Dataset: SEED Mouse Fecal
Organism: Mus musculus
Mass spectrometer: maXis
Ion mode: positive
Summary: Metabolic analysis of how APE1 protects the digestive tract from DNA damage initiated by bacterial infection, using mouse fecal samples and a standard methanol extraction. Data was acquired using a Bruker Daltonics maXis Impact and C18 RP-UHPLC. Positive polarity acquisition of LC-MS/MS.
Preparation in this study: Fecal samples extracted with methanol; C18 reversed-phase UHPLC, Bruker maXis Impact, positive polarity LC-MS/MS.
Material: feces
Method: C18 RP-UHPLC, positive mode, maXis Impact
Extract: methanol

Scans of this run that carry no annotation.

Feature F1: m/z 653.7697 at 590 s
      m/e abundance
  653.769      1000
  635.161        59
  634.910        36
  635.410        36
  635.663        21
  123.040        10
  181.083         9
  635.911         7
  137.057         7
  209.077         6
  211.094         6
  251.123         6

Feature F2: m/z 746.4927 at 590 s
      m/e abundance
  746.492      1000
  726.966        23
  726.719        20
  200.951        20
  726.464        11
  727.218        10
  336.926         9
  181.083         8
  123.040         8
  197.077         8
  743.797         7
  715.710         6
  743.141         6
  715.967         6

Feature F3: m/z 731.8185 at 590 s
      m/e abundance
  731.818      1000
  715.710        27
  715.963        20
  715.456        16
  716.211        15
  713.974        15
  714.220        14
  123.041        13
  714.476        12
  683.456        10
  712.468        10
  728.486         9
  226.950         8
  729.588         7

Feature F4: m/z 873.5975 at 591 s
      m/e abundance
  873.597      1000
  853.892        33
  854.227        26
  853.557        25
  854.562        18
  870.550        13
  824.535        13
  870.884         9
  851.912         9
  824.875         8
  852.250         7
  870.226         7
  871.548         6
  825.207         6

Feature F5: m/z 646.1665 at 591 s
      m/e abundance
  646.166      1000
  644.436       163
  643.523       125
  644.528        73
  329.155        60
  123.040        57
  197.077        56
  255.119        48
  475.304        42
  446.279        40
  209.075        39
  635.159        35
  643.327        33
  181.084        32

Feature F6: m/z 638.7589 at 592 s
      m/e abundance
  638.758      1000
  635.410       153
  635.661       111
  635.159        95
  635.912        45
  624.154        45
  623.904        38
  624.405        34
  636.167        13
  636.654        13
  624.655        13
  123.041        12
  636.406        11
  637.159         8

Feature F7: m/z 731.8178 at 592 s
      m/e abundance
  731.817      1000
  715.957        27
  715.707        25
  715.461        16
  716.215        15
  713.971         9
  714.478         8
  729.599         7
  714.728         7
  728.488         7
  714.224         6
  729.386         6
  716.455         6
  137.056         6

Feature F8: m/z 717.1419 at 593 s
      m/e abundance
  717.142      1000
  715.459        72
  714.225        62
  714.474        56
  714.725        39
  713.971        30
  704.699        19
  704.454        18
  714.978        16
  704.950        14
  123.041        10
  668.446         9
  668.777         8
  197.077         8

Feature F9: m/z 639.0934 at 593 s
      m/e abundance
  639.093      1000
  635.659        60
  624.403        38
  623.901        35
  624.152        28
  635.408        24
  635.911        21
  123.041        14
  624.655        11
  636.645        10
  636.159        10
  624.900         9
  137.056         9
  636.906         8

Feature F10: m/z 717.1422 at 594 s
      m/e abundance
  717.142      1000
  714.224        57
  715.458        55
  714.474        44
  713.972        37
  714.724        31
  704.701        21
  704.451        15
  704.953        11
  714.974        11
  682.688        10
  705.202         8
  123.041         7
  715.545         7

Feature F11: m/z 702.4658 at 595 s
      m/e abundance
  702.465      1000
  682.940        40
  682.690        36
  698.980        29
  682.435        27
  683.189        26
  699.479        23
  226.949        22
  700.691        13
  700.939        13
  184.072        12
  683.444        12
  699.979        10
  197.075        10

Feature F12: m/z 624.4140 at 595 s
      m/e abundance
  622.024      1000
  624.414       707
  540.000       101
  477.984        39
  558.010        28
  455.985        24

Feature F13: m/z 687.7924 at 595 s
      m/e abundance
  687.790      1000
  671.682        70
  671.431        48
  671.931        45
  685.439        27
  123.041        22
  672.189        19
  181.082        18
  639.093        18
  685.571        16
  226.947        14
  672.431        14
  668.439        13
  329.154        12

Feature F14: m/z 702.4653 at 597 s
      m/e abundance
  702.465      1000
  682.939        43
  698.979        33
  682.687        30
  682.437        25
  683.193        24
  699.484        23
  226.948        12
  700.691        12
  123.041        12
  699.982        10
  683.439        10
  671.681         9
  699.550         7

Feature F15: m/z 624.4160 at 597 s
      m/e abundance
  624.416      1000
  622.024       866
  540.003        92
  477.986        38
  558.013        27
  475.990        20
  455.987        20
  393.966        20
  123.041        18

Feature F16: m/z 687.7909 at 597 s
      m/e abundance
  687.790      1000
  671.681        63
  671.932        53
  671.430        36
  672.182        23
  685.432        13
  685.570        13
  672.434        10
  685.343         8
  329.156         8
  197.077         6
  181.083         6
  684.186         6
  221.113         6

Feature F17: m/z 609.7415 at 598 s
      m/e abundance
  609.741      1000
  200.951        51
  608.155        25
  607.905        21
  123.040        13
  591.136        10
  211.091         9
  197.075         9
  181.081         8
  590.880         8
  137.055         7
  237.106         6
  209.074         6
  607.405         6

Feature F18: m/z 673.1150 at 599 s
      m/e abundance
  673.114      1000
  671.430       235
  660.671        38
  660.922        31
  660.422        28
  661.177        16
  200.950        16
  670.453        16
  329.157        14
  655.686        12
  655.438        11
  669.955        11
  123.040        10
  181.082         9

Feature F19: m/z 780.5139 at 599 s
      m/e abundance
  780.513      1000
  123.039        11
  200.951        10
  763.487        10
  777.490         9
  761.496         9
  731.812         8
  197.077         8
  736.480         8
  762.991         8
  776.826         7
  763.237         7
  777.151         6
  736.156         6

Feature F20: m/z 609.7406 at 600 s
      m/e abundance
  609.740      1000
  200.950        35
  608.154        22
  607.906        14
  123.040         9
  237.107         8
  137.055         8
  181.082         8
  197.076         6
  179.067         6
  195.096         5

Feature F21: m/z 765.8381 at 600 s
      m/e abundance
  765.837      1000
  763.495        20
  762.988        16
  763.237        15
  226.949        11
  763.731        11
  717.140        10
  730.463         9
  197.076         8
  730.215         8
  751.977         7
  123.039         6
  752.741         6
  763.999         6

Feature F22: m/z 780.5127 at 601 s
      m/e abundance
  780.512      1000
  736.821        18
  736.145        15
  736.484        13
  762.005        10
  123.041         9
  200.950         8
  765.830         7
  777.154         7
  763.484         6
  721.808         6
  197.075         6
  765.508         6
  761.747         6

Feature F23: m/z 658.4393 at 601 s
      m/e abundance
  658.438      1000
  655.687       105
  655.433        93
  655.935        78
  638.661        60
  638.409        58
  656.186        50
  656.431        36
  638.913        34
  656.668        33
  639.163        30
  123.040        23
  656.918        21
  181.082        14

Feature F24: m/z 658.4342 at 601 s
      m/e abundance
  658.433      1000
  655.680        73
  655.933        59
  655.431        54
  638.655        49
  638.905        41
  656.185        39
  638.405        35
  656.664        28
  656.427        25
  656.910        22
  639.157        22
  123.038        16
  639.413        14

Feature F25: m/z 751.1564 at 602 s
      m/e abundance
  751.156      1000
  730.463         9
  702.461         8
  747.480         8
  730.718         7
  702.114         6
  702.791         6
  730.965         6
  719.455         5
  736.478         5

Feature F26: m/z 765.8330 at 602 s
      m/e abundance
  765.832      1000
  763.483        11
  730.459        11
  721.804        10
  730.208         9
  762.984         8
  761.994         7
  762.496         7
  721.477         7
  763.234         6
  762.803         6
  750.822         6
  762.245         6
  729.958         5

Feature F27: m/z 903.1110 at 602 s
      m/e abundance
  903.111      1000
  901.602        39
  843.879        26
  844.215        22
  858.561        13
  900.599        12
  900.932        11
  843.546        11
  858.223        10
  858.891        10
  859.218         8
  844.553         7
  901.271         7
  226.950         6

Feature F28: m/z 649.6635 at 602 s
      m/e abundance
  649.664      1000
  624.079        65
  624.412        55
  123.040        50
  648.088        44
  197.075        44
  624.744        43
  181.081        41
  329.150        35
  195.095        31
  647.426        29
  467.302        27
  646.531        27
  647.513        26

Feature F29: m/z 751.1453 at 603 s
      m/e abundance
  751.145      1000
  730.450         9
  719.190         7
  719.443         7
  730.704         6
  708.434         5
  730.949         5
  747.975         5
  718.947         5

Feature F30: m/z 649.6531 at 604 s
      m/e abundance
  649.654      1000
  123.037        62
  255.113        46
  424.258        45
  419.247        45
  624.078        44
  628.740        40
  329.147        39
  647.466        38
  648.076        37
  482.801        33
  197.071        33
  366.217        31
  638.394        31

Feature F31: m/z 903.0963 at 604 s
      m/e abundance
  903.096      1000
  901.587        44
  843.864        39
  844.204        26
  843.531        24
  900.588        23
  900.922        19
  844.543        18
  900.252        18
  858.879        16
  901.255        15
  858.544        13
  858.207        12
  226.945        12

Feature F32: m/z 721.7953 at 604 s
      m/e abundance
  721.795      1000
  719.194       139
  719.444       132
  718.942        76
  719.693        75
  719.944        46
  708.194        28
  708.440        27
  673.100        23
  707.936        23
  708.694        20
  703.200        19
  703.448        18
  673.431        17

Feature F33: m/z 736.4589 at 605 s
      m/e abundance
  736.460      1000
  719.185        23
  719.437        18
  718.932        16
  719.684         8
  123.036         6
  697.178         5

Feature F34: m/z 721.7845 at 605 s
      m/e abundance
  721.784      1000
  719.183       101
  719.434        85
  718.933        62
  719.683        54
  708.179        25
  719.936        23
  708.429        22
  707.926        19
  703.438        18
  703.190        16
  703.691        13
  720.188        11
  686.163        10

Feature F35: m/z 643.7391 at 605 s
      m/e abundance
  643.739      1000
  627.630        64
  627.881        49
  627.382        39
  628.135        29
  641.409        17
  329.142        16
  195.091        16
  123.035        15
  640.912        15
  181.076        14
  197.068        14
  640.386        13
  200.941        13

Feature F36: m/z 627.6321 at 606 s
      m/e abundance
  627.630      1000
  624.389        87
  123.035        78
  197.070        57
  609.383        54
  137.050        51
  255.109        47
  624.058        47
  609.721        42
  329.142        39
  624.729        36
  195.090        36
  571.479        34
  223.084        32

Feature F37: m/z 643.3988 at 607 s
      m/e abundance
  643.399      1000
  627.626        39
  627.375        29
  627.878        24
  123.035        16
  628.129        15
  200.941        12
  641.299        10
  181.072        10
  197.068         9
  640.395         9
  641.404         8
  641.480         8
  211.081         8

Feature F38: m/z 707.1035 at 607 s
      m/e abundance
  707.104      1000
  703.688        30
  703.434        24
  703.937        20
  686.659        19
  704.170        19
  692.422        15
  200.942        12
  686.408        12
  184.063        12
  692.173        11
  704.422        11
  658.408        11
  658.740        10

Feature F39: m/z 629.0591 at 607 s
      m/e abundance
  629.058      1000
  627.374       242
  627.496        26
  181.073        21
  616.619        21
  616.367        19
  123.035        19
  609.381        17
  616.875        15
  329.138        12
  183.054        11
  195.087        11
  197.068        11
  193.072        10

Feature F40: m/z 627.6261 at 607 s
      m/e abundance
  627.626      1000
  123.035        98
  181.073        94
  237.097        66
  624.383        65
  329.137        60
  625.278        56
  341.139        54
  193.072        53
  195.087        51
  253.092        47
  137.051        41
  625.358        39
  625.478        38

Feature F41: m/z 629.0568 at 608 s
      m/e abundance
  629.056      1000
  627.373       121
  627.494        14
  123.035        13
  181.073        13
  137.049        12
  329.136        10
  616.618         9
  193.072         9
  237.096         9
  226.936         7
  616.366         7
  255.105         6
  311.125         6

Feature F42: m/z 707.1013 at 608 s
      m/e abundance
  707.100      1000
  703.682        27
  703.929        21
  703.431        18
  686.658        14
  675.402        14
  692.424        11
  704.173        10
  200.940        10
  686.409        10
  691.921        10
  686.914        10
  692.176         9
  675.151         9

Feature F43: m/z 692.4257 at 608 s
      m/e abundance
  692.425      1000
  675.152        52
  675.401        46
  674.898        36
  675.651        16
  673.079        16
  123.035        14
  644.066        13
  643.731        13
  329.135        12
  226.938        11
  643.400        11
  675.907         9
  181.071         8

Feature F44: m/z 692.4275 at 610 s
      m/e abundance
  692.428      1000
  675.154        43
  674.899        36
  675.404        35
  675.656        24
  643.734        13
  197.067         9
  675.906         9
  676.159         7
  644.067         7
  226.940         7
  123.035         6
  643.394         5
  329.139         5

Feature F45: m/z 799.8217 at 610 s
      m/e abundance
  799.822      1000
  755.793        13
  226.938        11
  181.073        11
  755.465        10
  751.134         9
  796.498         8
  783.975         8
  785.148         7
  123.034         7
  756.134         7
  721.440         7
  766.953         7
  721.779         6

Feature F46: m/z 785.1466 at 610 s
      m/e abundance
  785.147      1000
  736.785        16
  766.957        13
  783.484        13
  736.451        13
  766.707        11
  736.121        11
  123.036         9
  782.472         7
  737.128         7
  765.803         6
  195.087         6
  707.432         6
  181.074         5

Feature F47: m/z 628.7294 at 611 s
      m/e abundance
  628.729      1000
  123.036         8
  137.050         6

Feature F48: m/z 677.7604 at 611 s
      m/e abundance
  677.759      1000
  675.409       316
  675.159       314
  674.908       220
  675.660       143
  675.911        77
  664.154        62
  663.899        50
  664.402        44
  676.160        32
  200.943        30
  629.068        24
  664.657        20
  629.397        16

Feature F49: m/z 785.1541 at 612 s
      m/e abundance
  785.155      1000
  783.483        19
  736.457         9
  736.121         8
  766.704         8
  741.132         7
  781.486         7
  766.962         7
  706.779         6
  123.035         6
  137.049         6
  740.795         6

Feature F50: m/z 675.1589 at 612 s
      m/e abundance
  675.159      1000
  629.065       117
  200.942       101
  628.731        69
  329.142        58
  123.036        52
  673.418        50
  673.085        46
  672.752        46
  673.541        45
  629.398        41
  663.901        40
  629.734        40
  336.911        38

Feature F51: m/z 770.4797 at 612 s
      m/e abundance
  770.479      1000
  766.964        16
  767.463        16
  226.940        15
  766.716        13
  755.952        12
  721.786        12
  767.213        12
  755.705        11
  721.452        11
  755.453         9
  751.470         8
  722.125         7
  750.971         7

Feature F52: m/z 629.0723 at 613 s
      m/e abundance
  629.072      1000
  627.388        26
  627.509        15
  123.037         8
  181.078         6
  255.110         6
  195.092         5
  137.052         5

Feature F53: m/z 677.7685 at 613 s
      m/e abundance
  677.768      1000
  675.169       158
  675.418       135
  674.917       130
  675.669        99
  675.919        43
  664.161        34
  664.412        31
  663.912        27
  200.945        16
  676.168        16
  664.664        12
  629.070         9
  664.914         8

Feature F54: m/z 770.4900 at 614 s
      m/e abundance
  770.490      1000
  766.974        11
  755.472        11
  755.960        11
  767.480        10
  766.720        10
  226.942         9
  733.950         8
  767.226         7
  722.122         7
  755.712         6
  123.037         6
  721.792         6
  750.981         6

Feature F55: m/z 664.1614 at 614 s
      m/e abundance
  664.161      1000
  662.420       112
  643.412        99
  643.745        73
  662.087        73
  226.941        51
  644.079        48
  644.411        38
  123.037        36
  652.902        32
  653.151        31
  631.401        30
  255.110        28
  197.072        27

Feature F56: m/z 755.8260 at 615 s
      m/e abundance
  755.826      1000
  722.708        12
  711.700         6
  753.469         6
  707.125         5
  739.730         5
  707.463         5
  722.968         5
  706.791         5

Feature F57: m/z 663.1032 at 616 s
      m/e abundance
  663.103      1000
  660.413        22
  642.661        21
  642.911        16
  643.422        15
  631.151        15
  642.411        14
  123.039        13
  660.165        13
  197.075        10
  661.522         9
  329.152         9
  255.118         9
  226.947         8

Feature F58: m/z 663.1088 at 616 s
      m/e abundance
  663.109      1000
  642.668        16
  660.168        13
  660.668        11
  642.914         9
  181.080         9
  193.080         8
  137.055         8
  123.041         7
  660.418         7
  226.949         7
  631.414         6
  660.918         6
  197.076         6

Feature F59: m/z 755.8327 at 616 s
      m/e abundance
  755.832      1000
  722.462         8
  722.708         7
  123.040         6
  722.961         6
  739.744         6
  711.465         6
  707.140         5
  209.077         5

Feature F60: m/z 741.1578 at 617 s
      m/e abundance
  741.157      1000
  722.714        31
  739.487        24
  722.963        21
  722.464        20
  723.216        14
  738.499        11
  692.458         9
  723.463         8
  123.040         7
  200.947         7
  692.124         6

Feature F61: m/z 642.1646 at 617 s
      m/e abundance
  642.163      1000
  123.040        72
  255.117        40
  197.076        37
  640.427        37
  137.055        34
  200.951        31
  438.283        31
  313.156        29
  181.082        28
  329.153        28
  447.287        26
  195.097        26
  380.241        25

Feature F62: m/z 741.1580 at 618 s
      m/e abundance
  741.157      1000
  722.713        26
  722.966        18
  739.488        18
  722.464        15
  723.219        12
  723.466         7
  123.041         7
  711.707         6
  737.494         6

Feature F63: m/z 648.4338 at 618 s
      m/e abundance
  648.434      1000
  631.159        34
  628.752        24
  630.909        22
  631.410        21
  629.085        19
  631.659        15
  329.155        15
  644.929        13
  137.056        11
  123.041        10
  645.177         9
  629.423         9
  631.909         9

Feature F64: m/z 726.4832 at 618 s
      m/e abundance
  726.483      1000
  722.964        59
  723.214        47
  711.957        28
  723.471        26
  711.458        26
  722.716        25
  711.708        25
  712.209        24
  678.120        14
  723.714        11
  689.694         9
  677.785         9
  689.941         8

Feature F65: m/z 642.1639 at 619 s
      m/e abundance
  642.165      1000
  438.282       141
  380.242        96
  467.305        82
  409.260        82
  181.081        76
  447.285        70
  123.040        60
  137.056        55
  200.950        54
  438.788        53
  409.765        51
  496.323        50
  351.222        45

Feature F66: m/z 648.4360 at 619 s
      m/e abundance
  648.435      1000
  631.158        18
  630.905        16
  631.412        15
  631.662         9
  123.040         9
  645.430         7
  645.180         7
  645.537         7
  197.076         6
  329.154         6
  628.753         6
  137.056         5
  644.932         5

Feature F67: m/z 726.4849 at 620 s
      m/e abundance
  726.483      1000
  722.968        33
  723.216        28
  711.962        27
  711.710        25
  711.460        17
  723.465        17
  722.716        16
  712.214        13
  689.697        10
  689.953         8
  712.456         8
  689.439         8
  237.109         7

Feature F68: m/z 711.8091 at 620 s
      m/e abundance
  711.809      1000
  663.113        24
  692.464        19
  663.446        15
  700.700        15
  692.211        13
  200.951        12
  678.691        12
  692.125        12
  662.773        10
  123.041        10
  691.956         9
  700.451         9
  678.937         8

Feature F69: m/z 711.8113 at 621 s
      m/e abundance
  711.811      1000
  692.462        15
  200.951        12
  678.692        12
  663.112        12
  692.211        12
  663.449        11
  678.943         9
  700.453         8
  123.040         8
  662.780         7
  663.779         6
  181.083         6
  692.708         6

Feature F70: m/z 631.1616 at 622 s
      m/e abundance
  631.162      1000
  629.090       409
  628.755       319
  629.428       246
  629.542       232
  123.041       119
  329.156        91
  181.082        83
  226.949        80
  628.533        71
  137.056        59
  627.529        58
  158.965        54
  195.099        54

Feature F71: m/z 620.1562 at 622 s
      m/e abundance
  620.154      1000
  540.002       327
  477.987       159
  558.011        93
  475.992        83
  137.057        76
  123.041        75
  181.081        70
  197.078        70
  393.970        65
  329.155        57
  415.966        52
  313.161        51
  455.983        44

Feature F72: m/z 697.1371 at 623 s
      m/e abundance
  697.137      1000
  678.693        84
  678.443        53
  678.945        50
  679.192        34
  648.438        27
  648.772        20
  648.104        19
  681.205        17
  679.451        15
  680.956        13
  681.457        11
  123.042        11
  681.704         9

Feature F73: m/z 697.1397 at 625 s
      m/e abundance
  697.139      1000
  678.696        57
  678.945        48
  678.444        43
  679.192        23
  648.441        19
  648.777        14
  679.446        12
  681.207        10
  680.955        10
  648.108         9
  681.461         7
  667.688         7
  226.951         7

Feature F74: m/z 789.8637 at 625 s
      m/e abundance
  789.864      1000
  786.542        10
  770.506         9
  741.167         9
  770.001         8
  787.038         8
  786.048         7
  226.951         7
  770.253         7
  787.530         7
  740.837         7
  787.602         6
  745.507         6
  787.272         6

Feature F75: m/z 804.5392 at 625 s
      m/e abundance
  804.540      1000
  760.515        22
  760.174        21
  760.852        15
  226.951        13
  802.889        10
  123.042         9
  181.082         9
  237.112         8
  761.185         7
  789.862         7
  759.238         7
  137.058         7
  745.841         6

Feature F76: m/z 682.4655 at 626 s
      m/e abundance
  682.465      1000
  678.948       217
  679.198       147
  680.960       117
  679.448       109
  667.938        91
  667.690        83
  678.696        76
  667.437        74
  668.191        49
  662.788        33
  679.701        26
  123.041        23
  668.438        21

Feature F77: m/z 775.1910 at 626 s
      m/e abundance
  775.190      1000
  759.247        12
  759.747        10
  726.492        10
  772.768        10
  726.827         9
  773.012         9
  772.515         8
  773.266         8
  759.503         7
  726.158         7
  773.524         7
  737.487         6
  727.161         6

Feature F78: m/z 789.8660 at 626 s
      m/e abundance
  789.866      1000
  786.549        15
  786.051        11
  787.040        11
  745.839        11
  770.507        10
  787.531        10
  746.174         8
  770.255         7
  745.498         7
  711.819         7
  787.276         7
  741.162         7
  775.199         7

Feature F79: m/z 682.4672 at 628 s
      m/e abundance
  682.467      1000
  678.947        87
  679.200        63
  680.961        61
  667.691        51
  667.943        51
  679.453        44
  667.444        34
  678.700        28
  668.193        22
  679.702        14
  123.042        11
  645.678        11
  645.428        10

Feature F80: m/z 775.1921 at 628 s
      m/e abundance
  775.192      1000
  772.515         9
  773.021         8
  772.767         8
  773.414         6
  123.042         6
  759.254         6
  759.500         6
  737.486         6
  726.491         6
  226.953         6
  759.751         5

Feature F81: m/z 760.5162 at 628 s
      m/e abundance
  760.516      1000
  759.000        19
  711.821        12
  712.147         8
  711.482         7
  748.242         7
  123.043         7
  740.004         6
  137.058         6
  748.486         6
  740.837         5
  726.477         5
  747.990         5
  740.250         5

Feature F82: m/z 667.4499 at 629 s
      m/e abundance
  667.455      1000
  648.109        53
  648.442        47
  648.778        25
  123.041        12
  663.928        10
  634.670        10
  197.078         9
  226.953         8
  649.112         8
  158.965         8
  634.921         8
  664.444         8
  195.100         7

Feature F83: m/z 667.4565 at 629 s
      m/e abundance
  667.457      1000
  648.112        26
  648.445        25
  123.043        14
  648.778        10
  226.952         7
  181.083         7
  665.456         6
  197.081         6

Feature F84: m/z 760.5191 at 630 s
      m/e abundance
  760.518      1000
  758.998        13
  757.531         7
  748.248         7
  726.484         6
  195.101         5
  725.986         5
  226.951         5
  726.734         5

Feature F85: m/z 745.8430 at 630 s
      m/e abundance
  745.843      1000
  726.232        31
  726.483        26
  697.147        17
  726.728        15
  725.976        14
  123.042        11
  697.478         8
  728.739         8
  696.810         8
  728.494         7
  200.953         7
  743.612         7
  197.082         7

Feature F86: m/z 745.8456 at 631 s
      m/e abundance
  745.845      1000
  726.229        23
  726.486        22
  726.733        15
  725.984        12
  123.043         9
  697.479         8
  697.145         7
  728.995         6
  715.228         6
  200.955         5
  728.736         5
  726.989         5
  696.812         5

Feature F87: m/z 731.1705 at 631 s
      m/e abundance
  731.170      1000
  728.747        73
  729.000        53
  715.476        50
  715.226        44
  728.498        44
  729.250        41
  715.728        26
  714.977        23
  682.803        20
  682.469        20
  729.501        19
  683.140        17
  682.136        17

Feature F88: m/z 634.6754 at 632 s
      m/e abundance
  634.675      1000
  226.952        85
  329.160        80
  123.043        63
  158.965        39
  631.565        38
  195.101        38
  237.111        35
  137.059        33
  295.153        30
  193.084        30
  313.161        29
  181.085        28
  197.082        27

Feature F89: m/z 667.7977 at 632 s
      m/e abundance
  667.797      1000
  667.462       935
  668.132       672
  667.697        40
  667.946        29
  666.792        28
  667.127        26

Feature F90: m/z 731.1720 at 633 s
      m/e abundance
  731.172      1000
  728.748        48
  729.001        44
  715.225        34
  728.502        33
  715.479        24
  729.498        22
  729.251        20
  714.978        19
  682.466        15
  715.730        14
  682.140        13
  682.806        12
  123.042        11

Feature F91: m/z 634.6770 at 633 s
      m/e abundance
  634.677      1000
  226.955        91
  329.159        67
  123.044        52
  158.966        48
  137.059        36
  255.125        35
  181.085        34
  631.556        30
  197.083        27
  237.113        25
  183.064        25
  209.081        24
  253.145        24
